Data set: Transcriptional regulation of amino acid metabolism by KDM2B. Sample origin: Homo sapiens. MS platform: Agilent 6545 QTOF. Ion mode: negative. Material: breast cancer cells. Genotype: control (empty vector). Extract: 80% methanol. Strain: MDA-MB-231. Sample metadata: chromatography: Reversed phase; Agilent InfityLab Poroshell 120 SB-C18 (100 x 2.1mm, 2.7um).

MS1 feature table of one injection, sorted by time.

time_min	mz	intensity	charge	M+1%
1.45	760.0103	1.3e5	-	-
1.45	738.0281	1.2e5	-	-
1.45	620.0023	1.2e5	-	-
1.45	701.9840	1.1e5	-	-
1.45	126.0184	1.0e5	-	-
1.45	873.9900	1.0e5	-	-
1.45	949.0134	9.3e4	-	-
1.45	406.9322	9.2e4	-	-
1.45	764.0517	8.8e4	-	-
1.45	784.0613	8.2e4	-	-
1.45	203.1029	8.1e4	-	-
1.45	304.9915	7.9e4	-	-
1.45	788.0342	6.0e4	-	-
1.45	583.9579	5.7e4	-	-
1.45	282.9393	4.3e4	-	-
1.46	250.9285	3.3e5	-	-
1.46	421.0069	3.1e5	1	18
1.46	485.1014	2.9e5	-	-
1.46	408.9769	2.6e5	-	-
1.46	391.0158	2.4e5	-	-
1.46	144.0289	2.2e5	-	-
1.46	222.9830	1.9e5	-	-
1.46	521.9588	1.9e5	-	-
1.46	235.0264	1.8e5	-	-
1.46	330.8689	1.7e5	-	-
1.46	253.9871	1.6e5	-	-
1.46	529.9763	1.5e5	-	-
1.46	438.9464	1.4e5	-	-
1.46	368.9577	1.2e5	-	-
1.46	830.0259	1.1e5	-	-
1.46	852.0096	9.3e4	-	-
1.46	280.9421	9.3e4	-	-
1.46	238.9574	8.9e4	-	-
1.46	308.8872	8.7e4	-	-
1.46	255.9841	8.6e4	-	-
1.46	350.9497	8.4e4	-	-
1.46	372.9322	8.4e4	-	-
1.46	579.9161	6.8e4	-	-
1.46	346.0214	6.4e4	-	-
1.46	800.0277	5.7e4	-	-
1.46	577.0096	4.8e4	-	-
1.46	208.0821	3.6e4	-	-
1.48	272.9108	3.1e5	-	-
1.48	302.0495	2.5e5	-	-
1.48	328.8723	1.9e5	-	-
1.48	297.0703	8.9e4	-	-
1.48	306.8907	8.2e4	-	-
1.48	312.9288	6.5e4	-	-
1.48	440.9423	6.5e4	-	-
1.48	386.8311	6.1e4	-	-
1.48	234.0298	5.4e4	-	-
1.49	549.9532	3.7e5	1	14
1.49	607.9114	3.4e5	1	17
1.49	206.0010	3.1e5	-	-
1.49	288.0536	2.7e5	-	-
1.49	111.0185	2.1e5	-	-
1.49	587.9272	1.9e5	-	-
1.49	247.9763	1.6e5	-	-
1.49	595.9588	1.5e5	-	-
1.49	669.9124	1.5e5	-	-
1.49	244.0223	1.4e5	-	-
1.49	195.8100	1.2e5	-	-
1.49	104.0338	8.8e4	-	-
1.49	503.9591	8.6e4	-	-
1.49	319.9218	7.7e4	-	-
1.49	496.1191	7.4e4	-	-
1.49	321.9188	6.9e4	-	-
1.49	269.9588	6.5e4	-	-
1.49	162.0221	6.5e4	-	-
1.49	287.0562	6.0e4	-	-
1.49	617.9399	5.7e4	-	-
1.49	271.9921	5.7e4	-	-
1.49	601.9033	5.6e4	-	-
1.49	187.0046	4.9e4	-	-
1.49	528.4721	4.9e4	-	-
1.49	496.9044	4.8e4	-	-
1.49	532.4442	4.4e4	-	-
1.49	803.9303	4.4e4	-	-
1.49	379.8774	4.3e4	-	-
1.49	412.9987	4.2e4	-	-
1.49	697.0064	4.2e4	-	-
1.49	662.1030	4.1e4	-	-
1.49	681.8409	3.6e4	-	-
1.50	98.0233	2.0e5	-	-
1.50	261.9634	2.0e5	-	-
1.50	197.8070	1.7e5	-	-
1.50	266.0050	1.7e5	-	-
1.50	263.9604	1.6e5	-	-
1.50	182.0216	1.2e5	-	-
1.50	286.0701	1.1e5	-	-
1.50	504.9433	9.0e4	-	-
1.50	725.8250	5.5e4	-	-
1.50	336.7884	5.5e4	-	-
1.50	384.7180	5.4e4	-	-
1.50	230.0472	5.2e4	-	-
1.50	225.9859	4.8e4	-	-
1.50	723.8296	4.8e4	-	-
1.50	410.7419	3.9e4	-	-
1.51	210.8417	2.7e5	-	-
1.51	272.8426	2.6e5	-	-
1.51	266.8041	2.5e5	-	-
1.51	330.8017	1.5e5	-	-
1.51	218.8733	1.4e5	-	-
1.51	278.8298	1.4e5	-	-
1.51	262.9877	8.4e4	-	-
1.51	332.7981	7.1e4	-	-
1.51	390.7571	6.1e4	-	-
1.51	314.8351	5.4e4	-	-
1.51	364.8778	4.8e4	-	-
1.51	540.8940	3.9e4	-	-
1.51	138.9135	3.9e4	-	-
1.51	356.8465	3.8e4	-	-
1.52	214.8832	3.6e5	-	-
1.52	159.0094	3.2e5	-	-
1.52	216.9277	2.6e5	-	-
1.52	160.8408	2.4e5	-	-
1.52	208.8444	2.0e5	-	-
1.52	140.9116	1.9e5	-	-
1.52	256.8762	1.7e5	-	-
1.52	238.9311	1.6e5	-	-
1.52	228.9023	1.6e5	-	-
1.52	274.8877	1.6e5	-	-
1.52	665.8716	1.4e5	-	-
1.52	220.8707	1.4e5	-	-
1.52	326.7600	1.2e5	-	-
1.52	460.9539	1.2e5	-	-
1.52	306.9189	1.1e5	-	-
1.52	288.8589	1.1e5	-	-
1.52	667.8683	1.0e5	-	-
1.52	108.9005	9.6e4	-	-
1.52	236.8655	9.5e4	-	-
1.52	276.8321	9.0e4	-	-
1.52	218.0351	8.0e4	-	-
1.52	644.9896	7.9e4	-	-
1.52	164.8350	7.8e4	-	-
1.52	388.7591	6.8e4	-	-
1.52	244.8975	6.7e4	-	-
1.52	745.9713	6.6e4	-	-
1.52	324.7625	6.5e4	-	-
1.52	131.0337	6.3e4	-	-
1.52	334.8430	6.3e4	-	-
1.52	284.7747	6.0e4	-	-
1.52	557.5008	5.6e4	-	-
1.52	359.1680	4.9e4	-	-
1.52	318.8764	4.8e4	-	-
1.52	294.8242	4.7e4	-	-
1.52	346.8173	4.6e4	-	-
1.52	550.1208	4.4e4	-	-
1.52	578.5156	4.3e4	-	-
1.52	292.8271	4.0e4	-	-
1.52	308.9160	3.9e4	-	-
1.52	254.9262	3.8e4	-	-
1.53	231.0983	3.7e5	-	-
1.53	251.9684	3.1e5	-	-
1.53	587.0300	2.5e5	-	-
1.53	198.9172	2.5e5	-	-
1.53	162.8379	2.5e5	-	-
1.53	282.9138	2.4e5	-	-
1.53	134.9420	2.2e5	-	-
1.53	284.9102	1.8e5	-	-
1.53	235.0392	1.7e5	-	-
1.53	215.9912	1.5e5	-	-
1.53	222.9150	1.5e5	-	-
1.53	194.0579	1.5e5	-	-
1.53	528.1379	1.4e5	1	22
1.53	178.0169	1.2e5	-	-
1.53	230.8994	1.1e5	-	-
1.53	298.8878	9.8e4	-	-
1.53	344.9139	8.4e4	-	-
1.53	340.8716	8.4e4	-	-
1.53	232.9439	8.2e4	-	-
1.53	119.9456	7.0e4	-	-
1.53	166.0267	7.0e4	-	-
1.53	342.8690	6.8e4	-	-
1.53	280.8266	6.7e4	-	-
1.53	604.0714	6.5e4	-	-
1.53	292.9423	6.3e4	-	-
1.53	316.9474	5.9e4	-	-
1.53	199.0370	5.9e4	-	-
1.53	138.0183	5.9e4	-	-
1.53	301.0175	5.8e4	-	-
1.53	467.0909	5.3e4	-	-
1.53	519.0835	5.3e4	-	-
1.53	168.8351	5.0e4	-	-
1.53	258.8734	4.9e4	-	-
1.53	675.9793	4.6e4	-	-
1.53	100.0073	4.5e4	-	-
1.53	290.9034	4.1e4	-	-
1.53	384.9341	4.0e4	-	-
1.53	374.9066	4.0e4	-	-
1.53	400.8270	3.9e4	-	-
1.53	188.8965	3.9e4	-	-
1.55	204.9694	3.7e5	-	-
1.55	264.9731	3.6e5	-	-
1.55	226.9514	2.5e5	-	-
1.55	286.9553	1.8e5	-	-
1.55	497.1033	1.7e5	1	17
1.55	117.0179	1.6e5	-	-
1.55	313.0180	1.2e5	-	-
1.55	228.0637	8.1e4	-	-
1.55	586.0601	6.7e4	-	-
1.55	335.0003	6.5e4	-	-
1.55	687.0193	5.7e4	-	-
1.55	281.0544	5.0e4	-	-
1.56	243.0620	1.6e5	-	-
1.56	217.1187	1.6e5	-	-
1.56	329.9846	1.2e5	-	-
1.56	210.0435	8.0e4	-	-
1.56	646.0353	7.4e4	-	-
1.56	577.8901	6.8e4	-	-
1.56	639.8914	4.0e4	-	-
1.57	514.0584	3.1e5	1	15
1.57	382.0321	3.0e5	-	-
1.57	536.0423	1.4e5	-	-
1.57	98.9544	1.1e5	-	-
1.57	299.0374	1.0e5	-	-
1.57	579.8885	8.1e4	-	-
1.57	531.9581	6.3e4	-	-
1.57	563.9920	5.7e4	-	-
1.57	668.0165	5.0e4	-	-
1.57	477.9472	4.9e4	-	-
1.57	439.0967	4.8e4	-	-
1.57	997.1034	4.6e4	-	-
1.57	480.0769	4.4e4	-	-
1.57	559.9509	4.3e4	-	-
1.57	817.0494	4.2e4	-	-
1.57	673.9917	3.9e4	-	-
1.57	421.9856	3.9e4	-	-
1.57	833.0160	3.7e4	-	-
1.57	160.0605	3.7e4	-	-
1.58	472.0011	3.7e5	1	13
1.58	523.9723	2.3e5	1	12
1.58	519.9317	2.0e5	1	13
1.58	875.0337	1.9e5	1	26
1.58	853.0526	1.6e5	1	27
1.58	683.1500	1.5e5	1	30
1.58	897.0142	1.5e5	1	27
1.58	610.0572	9.6e4	-	-
1.58	430.0179	9.6e4	-	-
1.58	705.1335	9.0e4	-	-
1.58	539.9899	8.9e4	-	-
1.58	501.9915	8.9e4	-	-
1.58	581.9340	7.3e4	-	-
1.58	470.9827	7.2e4	-	-
1.58	831.0197	6.8e4	-	-
1.58	795.0689	6.4e4	-	-
1.58	583.9302	5.7e4	-	-
1.58	791.0959	5.7e4	-	-
1.58	309.0398	5.5e4	-	-
1.58	296.8948	5.3e4	-	-
1.58	750.0582	5.3e4	-	-
1.58	142.0497	5.3e4	-	-
1.58	789.0803	5.1e4	-	-
1.58	88.0025	5.0e4	-	-
1.58	918.9984	5.0e4	-	-
1.58	534.0043	4.4e4	-	-
1.58	266.9054	4.4e4	-	-
1.59	248.9599	3.5e5	-	-
1.59	142.9950	2.7e5	-	-
1.59	180.9720	2.1e5	-	-
1.59	170.9433	1.7e5	-	-
1.59	384.0305	1.2e5	-	-
1.59	173.0057	1.1e5	-	-
1.59	394.0454	1.1e5	-	-
1.59	245.0305	9.1e4	-	-
1.59	434.0648	8.0e4	-	-
1.59	604.9056	6.1e4	-	-
1.59	392.0611	5.4e4	-	-
1.59	129.0545	5.3e4	-	-
1.59	696.0450	3.9e4	-	-
1.61	410.0275	3.7e5	-	-
1.61	248.0402	2.6e5	-	-
1.61	137.0343	1.1e5	-	-
1.61	189.0203	9.4e4	-	-
1.61	709.1161	8.9e4	-	-
1.61	378.0981	8.0e4	-	-
1.61	170.0228	6.6e4	-	-
1.61	358.0329	4.6e4	-	-
1.62	675.1217	3.5e5	-	-
1.62	388.0134	3.3e5	-	-
1.62	176.0556	2.1e5	-	-
1.62	166.0499	8.6e4	-	-
1.63	366.0317	3.7e5	-	-
1.63	330.0540	3.3e5	-	-
1.63	360.0478	3.3e5	-	-
1.63	733.1174	2.9e5	-	-
1.63	206.0662	2.5e5	-	-
1.63	835.0565	2.4e5	1	25
1.63	651.1155	1.8e5	-	-
1.63	710.0797	1.8e5	-	-
1.63	325.0708	1.7e5	-	-
1.63	814.0769	1.6e5	-	-
1.63	680.1121	1.1e5	-	-
1.63	732.0621	8.6e4	-	-
1.63	314.1004	5.9e4	-	-
1.64	667.1333	3.8e5	-	-
1.64	711.1384	3.5e5	1	35
1.64	964.2086	3.0e5	-	-
1.64	344.0492	1.9e5	-	-
1.64	931.2353	1.9e5	2	103
1.64	1096.7690	1.1e5	-	-
1.64	160.0062	1.0e5	-	-
1.64	867.6600	1.0e5	-	-
1.64	976.2194	8.3e4	-	-
1.64	791.1035	8.2e4	-	-
1.64	877.6483	6.1e4	-	-
1.65	920.7460	3.7e5	1	38
1.65	629.1557	3.1e5	1	35
1.65	1084.7760	2.7e5	2	71
1.65	254.0777	1.6e5	-	-
1.65	228.0980	1.2e5	-	-
1.65	538.1465	1.1e5	-	-
1.65	210.0873	9.8e4	-	-
1.65	1173.7399	6.9e4	-	-
1.66	260.0706	3.5e5	-	-
1.66	320.0548	3.1e5	-	-
1.66	611.1440	1.8e5	-	-
1.66	936.2383	1.5e5	-	-
1.66	321.0626	1.3e5	-	-
1.66	274.1048	1.3e5	-	-
1.66	627.1399	1.3e5	-	-
1.66	1020.2025	1.1e5	-	-
1.66	204.0325	9.5e4	-	-
1.66	406.0490	9.0e4	-	-
1.66	1018.2207	7.4e4	-	-
1.66	205.0515	5.1e4	-	-
1.67	1098.2565	2.6e5	2	121
1.67	249.0550	1.6e5	-	-
1.67	158.9243	1.6e5	-	-
1.67	952.2329	1.6e5	-	-
1.67	866.6604	1.5e5	-	-
1.67	677.1395	1.4e5	-	-
1.67	744.1283	1.2e5	-	-
1.67	945.2188	1.1e5	-	-
1.67	726.1184	9.8e4	-	-
1.67	276.0653	9.7e4	-	-
1.67	156.0289	9.0e4	-	-
1.67	1110.2504	8.4e4	-	-
1.67	88.0390	7.6e4	-	-
1.67	343.0563	5.1e4	-	-
1.69	405.0577	2.5e5	-	-
1.69	305.0871	2.3e5	-	-
1.69	370.0556	1.9e5	-	-
1.69	419.4454	1.8e5	-	-
1.69	595.1509	1.6e5	-	-
1.69	708.1073	1.3e5	-	-
1.69	999.1995	9.5e4	-	-
1.69	815.0761	7.6e4	-	-
1.69	337.0815	6.8e4	-	-
1.69	90.7612	6.7e4	-	-
1.70	135.0284	3.8e5	-	-
1.70	506.1551	2.8e5	1	25
1.70	124.9997	2.7e5	-	-
1.70	172.0287	1.8e5	-	-
1.70	692.1122	1.3e5	-	-
1.70	1001.1761	8.8e4	-	-
1.70	126.9967	8.0e4	-	-
1.71	278.1248	2.5e5	-	-
1.71	363.0982	2.4e5	-	-
1.71	662.6037	2.2e5	-	-
1.71	760.0783	1.9e5	-	-
1.71	584.0469	1.5e5	2	50
1.71	752.1335	1.4e5	-	-
1.71	749.1009	1.3e5	-	-
1.71	431.0915	7.1e4	-	-
1.71	659.1212	6.7e4	-	-
1.72	730.0913	3.0e5	-	-
1.72	720.0594	2.1e5	1	30
1.72	835.0546	2.0e5	1	27
1.72	503.1073	1.7e5	-	-
1.72	418.0905	1.4e5	-	-
1.72	576.0302	1.2e5	-	-
1.72	679.1051	1.1e5	-	-
1.72	286.0542	1.0e5	-	-
1.72	377.1138	1.0e5	-	-
1.72	190.0394	8.8e4	-	-
1.72	1013.1504	7.1e4	-	-
1.72	732.0599	6.9e4	-	-
1.73	396.0452	2.8e5	-	-
1.73	366.0314	2.5e5	-	-
1.73	189.0204	2.1e5	-	-
1.73	164.0376	2.1e5	-	-
1.73	440.0725	1.3e5	-	-
1.73	476.0953	1.3e5	-	-
1.73	448.0175	8.9e4	-	-
1.73	595.5382	4.1e4	-	-
1.74	244.0504	2.4e5	-	-
1.74	410.1240	2.0e5	-	-
1.74	269.0253	1.7e5	-	-
1.74	388.0136	1.4e5	-	-
1.74	474.1039	9.7e4	-	-
1.74	424.9774	8.3e4	-	-
1.74	413.0804	8.0e4	-	-
1.74	313.0515	7.2e4	-	-
1.74	231.9991	7.0e4	-	-
1.74	857.0367	6.5e4	-	-
1.74	92.0055	6.4e4	-	-
1.74	215.0319	5.1e4	-	-
1.74	137.0232	4.7e4	-	-
1.76	498.1037	3.4e5	1	17
